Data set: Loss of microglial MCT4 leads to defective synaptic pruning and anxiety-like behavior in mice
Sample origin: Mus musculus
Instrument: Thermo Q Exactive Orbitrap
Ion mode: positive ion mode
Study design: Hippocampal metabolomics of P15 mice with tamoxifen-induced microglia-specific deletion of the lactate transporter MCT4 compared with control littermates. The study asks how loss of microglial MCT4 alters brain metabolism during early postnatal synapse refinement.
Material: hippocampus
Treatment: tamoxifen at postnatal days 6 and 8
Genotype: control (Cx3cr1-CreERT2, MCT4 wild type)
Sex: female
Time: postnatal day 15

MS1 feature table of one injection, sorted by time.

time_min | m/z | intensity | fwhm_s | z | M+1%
1.18 | 185.024 | 1.9e5 | 11 | - | -
1.18 | 152.947 | 1.7e5 | 41 | - | -
1.18 | 199.030 | 1.6e5 | 22 | - | -
1.18 | 261.917 | 1.4e5 | 9 | - | -
1.18 | 131.534 | 8.7e4 | 14 | - | -
1.18 | 130.534 | 8.4e4 | 16 | - | -
1.18 | 182.978 | 8.2e4 | 7 | - | -
1.18 | 366.865 | 7.4e4 | 16 | - | -
1.18 | 180.045 | 7.0e4 | 9 | - | -
1.18 | 94.546 | 6.7e4 | 9 | - | -
1.18 | 230.890 | 6.2e4 | 46 | - | -
1.18 | 217.105 | 5.8e4 | 4 | - | -
1.18 | 140.002 | 5.3e4 | 26 | - | -
1.18 | 200.991 | 5.2e4 | 11 | - | -
1.18 | 158.992 | 5.0e4 | 21 | - | -
1.18 | 122.097 | 5.0e4 | 11 | - | -
1.18 | 181.015 | 5.0e4 | 15 | - | -
1.18 | 143.981 | 4.4e4 | 24 | - | -
1.18 | 231.971 | 4.2e4 | 16 | - | -
1.18 | 70.514 | 4.0e4 | 13 | - | -
1.18 | 329.918 | 4.0e4 | 2 | - | -
1.18 | 199.999 | 3.6e4 | 11 | - | -
1.18 | 103.956 | 3.6e4 | 3 | - | -
1.18 | 168.010 | 3.4e4 | 4 | - | -
1.18 | 157.029 | 3.3e4 | 3 | - | -
1.18 | 188.458 | 3.3e4 | 9 | - | -
1.19 | 288.921 | 1.4e5 | 18 | - | -
1.19 | 207.985 | 1.2e5 | 38 | - | -
1.19 | 197.993 | 7.8e4 | 13 | - | -
1.19 | 163.491 | 6.6e4 | 11 | - | -
1.19 | 236.957 | 6.3e4 | 27 | - | -
1.19 | 95.044 | 6.0e4 | 13 | - | -
1.19 | 127.050 | 5.7e4 | 11 | - | -
1.19 | 368.153 | 3.6e4 | 4 | - | -
1.19 | 608.088 | 3.5e4 | 7 | - | -
1.19 | 125.038 | 3.3e4 | 3 | - | -
1.20 | 273.954 | 3.6e4 | 6 | - | -
1.20 | 162.998 | 8.2e4 | 21 | - | -
1.20 | 118.032 | 4.6e4 | 18 | - | -
1.20 | 83.517 | 4.6e4 | 16 | - | -
1.20 | 214.988 | 3.6e4 | 5 | - | -
1.20 | 204.919 | 3.3e4 | 14 | - | -
1.20 | 264.990 | 3.3e4 | 4 | - | -
1.21 | 139.982 | 2.9e5 | 41 | - | -
1.21 | 102.013 | 1.9e5 | 44 | - | -
1.21 | 164.930 | 1.3e5 | 26 | - | -
1.21 | 154.984 | 1.1e5 | 7 | - | -
1.21 | 210.933 | 7.7e4 | 46 | - | -
1.21 | 260.924 | 7.2e4 | 24 | - | -
1.21 | 186.987 | 7.0e4 | 37 | - | -
1.21 | 195.138 | 4.6e4 | 62 | - | -
1.21 | 99.514 | 4.2e4 | 16 | - | -
1.21 | 156.994 | 4.0e4 | 12 | - | -
1.21 | 316.914 | 3.8e4 | 10 | - | -
1.21 | 231.084 | 3.1e4 | 2 | - | -
1.21 | 165.983 | 2.9e4 | 3 | - | -
1.22 | 197.001 | 3.2e5 | 54 | - | -
1.22 | 111.985 | 3.0e5 | 54 | - | -
1.22 | 312.943 | 2.9e5 | 10 | - | -
1.22 | 220.935 | 2.5e5 | 22 | - | -
1.22 | 111.541 | 1.9e5 | 18 | - | -
1.22 | 367.150 | 1.5e5 | 6 | - | -
1.22 | 339.904 | 1.4e5 | 6 | - | -
1.22 | 255.944 | 1.3e5 | 29 | - | -
1.22 | 96.961 | 1.3e5 | 67 | - | -
1.22 | 226.951 | 1.0e5 | 10 | - | -
1.22 | 103.032 | 1.0e5 | 22 | - | -
1.22 | 113.960 | 9.1e4 | 7 | - | -
1.22 | 213.983 | 9.0e4 | 6 | - | -
1.22 | 323.888 | 7.8e4 | 10 | - | -
1.22 | 245.945 | 7.3e4 | 10 | - | -
1.22 | 103.037 | 6.7e4 | 13 | - | -
1.22 | 296.971 | 6.2e4 | 11 | - | -
1.22 | 299.913 | 6.2e4 | 9 | - | -
1.22 | 112.520 | 5.1e4 | 6 | - | -
1.22 | 327.881 | 5.0e4 | 9 | - | -
1.22 | 342.903 | 4.6e4 | 6 | - | -
1.22 | 130.492 | 4.4e4 | 8 | - | -
1.22 | 140.068 | 4.4e4 | 17 | - | -
1.22 | 127.112 | 3.9e4 | 26 | - | -
1.22 | 153.011 | 3.8e4 | 8 | - | -
1.22 | 115.964 | 2.1e5 | 2 | - | -
1.22 | 198.001 | 1.0e5 | 37 | - | -
1.22 | 98.016 | 7.6e4 | 9 | - | -
1.22 | 113.968 | 7.0e4 | 8 | - | -
1.22 | 184.961 | 4.8e4 | 42 | - | -
1.22 | 208.944 | 3.7e4 | 21 | - | -
1.22 | 73.532 | 3.5e4 | 3 | - | -
1.22 | 94.547 | 3.2e4 | 2 | - | -
1.22 | 118.050 | 3.1e4 | 5 | - | -
1.23 | 116.002 | 4.2e5 | 52 | - | -
1.23 | 154.996 | 1.2e5 | 10 | - | -
1.23 | 247.943 | 1.2e5 | 39 | - | -
1.23 | 110.016 | 1.1e5 | 7 | - | -
1.23 | 182.977 | 8.1e4 | 7 | - | -
1.23 | 181.029 | 7.2e4 | 15 | - | -
1.23 | 102.037 | 6.9e4 | 11 | - | -
1.23 | 91.505 | 6.1e4 | 29 | - | -
1.23 | 303.884 | 5.7e4 | 3 | - | -
1.23 | 315.942 | 5.0e4 | 14 | - | -
